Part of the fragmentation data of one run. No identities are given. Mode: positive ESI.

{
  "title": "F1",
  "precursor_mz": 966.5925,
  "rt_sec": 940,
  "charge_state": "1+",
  "x": [163.1121,181.0500,209.1174,219.1006,219.1747,237.1125,293.1750,342.3075,351.1772,435.0015],
  "y": [6,6,44,4,16,100,9,4,4,4]
}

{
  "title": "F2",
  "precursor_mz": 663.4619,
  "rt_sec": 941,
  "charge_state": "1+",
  "x": [88.9341,383.1406,439.2031,495.2657,506.6540,551.3257,663.4639],
  "y": [3,20,48,100,3,8,98]
}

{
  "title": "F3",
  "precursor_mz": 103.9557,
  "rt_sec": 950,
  "x": [58.0652,59.0732,60.0809,62.9292],
  "y": [24,5,100,39]
}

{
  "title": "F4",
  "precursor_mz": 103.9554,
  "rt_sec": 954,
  "x": [58.0652,59.0730,60.0809,62.9291],
  "y": [28,8,100,41]
}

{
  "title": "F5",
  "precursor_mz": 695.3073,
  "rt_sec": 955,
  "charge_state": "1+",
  "x": [309.2787,516.2115,517.2229,518.2259,563.2651,564.2678,590.2468,608.2585,622.2726,650.2680],
  "y": [17,16,20,100,12,63,38,35,33,15]
}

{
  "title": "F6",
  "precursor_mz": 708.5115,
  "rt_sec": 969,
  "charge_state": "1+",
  "x": [89.0607,133.0881,383.1467,439.2101,495.1500,495.1887,495.2730,551.3367,607.3999,708.5043],
  "y": [5,3,6,29,2,3,100,37,6,9]
}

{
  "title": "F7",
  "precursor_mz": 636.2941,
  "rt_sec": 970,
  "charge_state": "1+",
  "x": [420.2313,460.2251,475.2128,476.2202,477.2280,502.2361,503.2436,521.2179,549.2849,577.2803],
  "y": [23,10,51,10,27,17,64,14,100,33]
}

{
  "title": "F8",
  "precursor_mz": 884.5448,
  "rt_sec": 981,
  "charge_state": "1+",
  "x": [473.1968,474.2044,506.2294,517.2227,533.2177,545.2172,547.2332,574.2204,605.2383,606.2465],
  "y": [26,18,10,15,47,100,59,9,56,30]
}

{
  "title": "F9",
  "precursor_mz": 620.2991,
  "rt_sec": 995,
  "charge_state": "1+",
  "x": [459.2162,460.2239,461.2314,487.2161,519.2382,560.2762,561.2836,588.2708,605.2742,620.2968],
  "y": [100,12,8,8,56,10,77,14,9,14]
}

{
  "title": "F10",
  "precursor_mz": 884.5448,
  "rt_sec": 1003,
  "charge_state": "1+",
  "x": [473.1999,534.2249,545.2197,546.2219,547.2343,548.2396,579.2613,605.2373,606.2465,607.2549],
  "y": [10,12,20,28,100,18,19,10,39,59]
}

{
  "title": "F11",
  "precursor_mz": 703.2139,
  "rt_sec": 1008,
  "x": [89.0613,91.0591,285.0163,286.0164,299.0687,300.0695,355.0777,356.0781,359.0362,360.0360],
  "y": [79,79,96,58,100,70,66,87,88,84]
}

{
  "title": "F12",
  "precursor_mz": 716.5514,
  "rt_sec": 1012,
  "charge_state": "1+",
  "x": [87.0451,89.0608,95.0862,117.0914,133.0878,177.1136,277.2281,440.0802,566.8047],
  "y": [14,100,2,2,47,5,2,2,3]
}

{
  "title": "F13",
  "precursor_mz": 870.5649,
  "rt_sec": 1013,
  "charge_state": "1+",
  "x": [459.2188,460.2255,492.2510,519.2390,520.2457,531.2390,533.2543,577.2465,591.2606,592.2679],
  "y": [45,27,13,58,12,73,67,13,40,100]
}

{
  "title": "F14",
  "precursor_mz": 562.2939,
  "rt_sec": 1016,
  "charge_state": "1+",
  "x": [206.1715,315.8438,428.7578,434.2417,435.2549,448.2127,452.3246,461.2339,462.2369,535.2958],
  "y": [9,9,9,19,18,9,9,20,100,22]
}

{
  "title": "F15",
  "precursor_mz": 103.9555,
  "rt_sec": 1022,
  "x": [58.0649,59.0728,60.0805,62.9288],
  "y": [19,6,100,11]
}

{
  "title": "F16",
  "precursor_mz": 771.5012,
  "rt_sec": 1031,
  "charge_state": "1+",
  "x": [97.0283,131.9851,221.1774,243.0840,303.1351,314.1578,493.2775,519.2933,718.1220,771.5010],
  "y": [5,5,6,10,6,6,78,100,8,70]
}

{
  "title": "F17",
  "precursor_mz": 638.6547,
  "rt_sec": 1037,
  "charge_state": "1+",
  "x": [88.9930,177.8888,281.2961,282.2796,299.3062,309.3263,310.3103,311.2964,327.3360,337.9919],
  "y": [3,3,5,27,6,20,100,3,17,4]
}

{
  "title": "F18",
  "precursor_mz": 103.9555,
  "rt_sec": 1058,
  "x": [58.0649,59.0727,60.0805,62.9289],
  "y": [25,5,100,9]
}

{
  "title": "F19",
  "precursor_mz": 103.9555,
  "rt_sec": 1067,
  "x": [58.0649,60.0805,62.9287],
  "y": [27,100,16]
}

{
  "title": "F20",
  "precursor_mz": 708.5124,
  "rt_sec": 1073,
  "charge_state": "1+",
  "x": [383.1475,439.2108,495.1479,495.1884,495.2741,496.2774,497.2806,551.3379,607.4017],
  "y": [6,29,3,3,100,2,3,35,6]
}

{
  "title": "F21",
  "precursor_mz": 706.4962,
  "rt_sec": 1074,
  "x": [383.1471,439.2103,495.1472,495.1882,495.2732,551.3372,607.3997],
  "y": [6,31,2,3,100,31,5]
}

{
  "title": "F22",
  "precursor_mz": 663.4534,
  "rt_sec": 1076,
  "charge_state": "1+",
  "x": [327.0777,383.1406,439.2029,495.2652,551.3275],
  "y": [4,17,56,100,11]
}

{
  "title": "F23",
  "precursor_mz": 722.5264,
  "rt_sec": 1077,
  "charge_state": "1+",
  "x": [89.0608,133.0779,133.0879,439.2099,495.2738,509.2501,549.1816,551.3376,565.3103,722.5203],
  "y": [21,5,16,32,100,6,6,40,6,8]
}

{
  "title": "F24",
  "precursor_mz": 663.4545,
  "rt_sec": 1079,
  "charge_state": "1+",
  "x": [327.0774,383.1401,439.2026,495.2648,551.3273,663.4625],
  "y": [4,18,55,100,11,3]
}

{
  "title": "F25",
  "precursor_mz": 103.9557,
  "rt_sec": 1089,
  "x": [58.0649,60.0805,62.9287],
  "y": [23,100,26]
}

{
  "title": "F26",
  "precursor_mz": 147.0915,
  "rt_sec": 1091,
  "x": [64.9273,105.9541,123.9649,147.0923],
  "y": [100,16,11,3]
}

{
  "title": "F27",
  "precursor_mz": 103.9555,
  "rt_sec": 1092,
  "x": [58.0649,59.0727,60.0805,62.9288],
  "y": [20,6,100,69]
}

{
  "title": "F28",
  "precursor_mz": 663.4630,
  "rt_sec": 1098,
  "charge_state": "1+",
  "x": [90.9761,259.2950,383.1401,426.0090,439.2031,495.2653,536.6981,543.3870,551.3282,663.4637],
  "y": [2,1,9,1,30,49,2,4,6,100]
}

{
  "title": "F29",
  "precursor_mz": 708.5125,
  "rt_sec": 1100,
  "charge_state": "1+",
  "x": [383.1475,439.2108,495.1505,495.1888,495.2740,496.2762,497.2791,551.3378,607.4006,708.5049],
  "y": [5,28,3,3,100,2,2,33,6,7]
}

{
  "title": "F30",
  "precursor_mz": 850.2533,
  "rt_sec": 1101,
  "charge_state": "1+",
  "x": [91.0570,149.0448,223.0640,225.0428,268.9782,281.0524,285.0103,299.0619,355.0698,359.0285],
  "y": [23,32,23,26,36,32,100,63,82,77]
}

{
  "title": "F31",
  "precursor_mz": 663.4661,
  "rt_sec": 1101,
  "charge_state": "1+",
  "x": [90.9764,179.1432,256.0784,327.0765,383.1408,439.2026,495.2647,543.3775,551.3269,663.4622],
  "y": [3,1,1,2,8,24,44,2,5,100]
}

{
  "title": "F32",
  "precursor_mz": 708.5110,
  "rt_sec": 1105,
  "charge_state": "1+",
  "x": [383.1468,439.2097,495.1503,495.1880,495.2729,551.3365,607.3990,708.5047],
  "y": [6,28,2,3,100,34,6,8]
}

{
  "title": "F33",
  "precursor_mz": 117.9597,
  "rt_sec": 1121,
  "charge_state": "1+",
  "x": [58.0649,59.0727,59.9300,72.9368,76.9327,94.9433],
  "y": [100,64,9,2,19,9]
}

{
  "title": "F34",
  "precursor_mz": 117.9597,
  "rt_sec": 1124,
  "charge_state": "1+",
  "x": [58.0649,59.0727,59.9299,72.9368,76.9326,94.9432],
  "y": [100,66,10,2,23,11]
}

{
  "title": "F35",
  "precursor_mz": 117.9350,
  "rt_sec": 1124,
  "x": [58.0649,59.0727,59.9300,72.9368,76.9326,94.9432],
  "y": [100,67,12,3,27,13]
}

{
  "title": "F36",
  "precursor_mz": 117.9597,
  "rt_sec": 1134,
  "x": [58.0649,59.0727,59.9300,72.9368,76.9326,94.9432],
  "y": [100,64,11,2,24,14]
}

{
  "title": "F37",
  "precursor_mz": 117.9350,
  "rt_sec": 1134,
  "x": [58.0652,59.0731,59.9304,72.9372,76.9331,94.9438],
  "y": [100,64,13,2,28,16]
}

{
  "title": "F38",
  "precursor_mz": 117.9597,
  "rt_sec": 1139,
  "x": [58.0649,59.0727,59.9300,72.9368,76.9326,94.9432],
  "y": [100,65,11,2,23,12]
}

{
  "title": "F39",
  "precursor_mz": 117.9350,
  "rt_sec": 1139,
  "x": [58.0649,59.0727,59.9300,72.9368,76.9326,94.9432],
  "y": [100,65,12,3,26,14]
}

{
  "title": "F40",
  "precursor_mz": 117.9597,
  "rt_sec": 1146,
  "x": [58.0649,59.0727,59.9300,76.9326,94.9432],
  "y": [100,66,9,20,10]
}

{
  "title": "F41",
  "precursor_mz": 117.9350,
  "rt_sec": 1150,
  "x": [58.0649,59.0727,59.9300,76.9327,94.9432],
  "y": [100,66,9,19,10]
}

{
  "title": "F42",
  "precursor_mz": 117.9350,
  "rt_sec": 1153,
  "x": [58.0648,59.0726,59.9299,72.9367,76.9326,94.9431],
  "y": [100,67,9,2,20,11]
}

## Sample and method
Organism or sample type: Piper fimbriulatum
Preparation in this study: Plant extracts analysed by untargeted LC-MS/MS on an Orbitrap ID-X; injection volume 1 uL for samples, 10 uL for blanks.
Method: Orbitrap ID-X, LC-MS/MS
Study: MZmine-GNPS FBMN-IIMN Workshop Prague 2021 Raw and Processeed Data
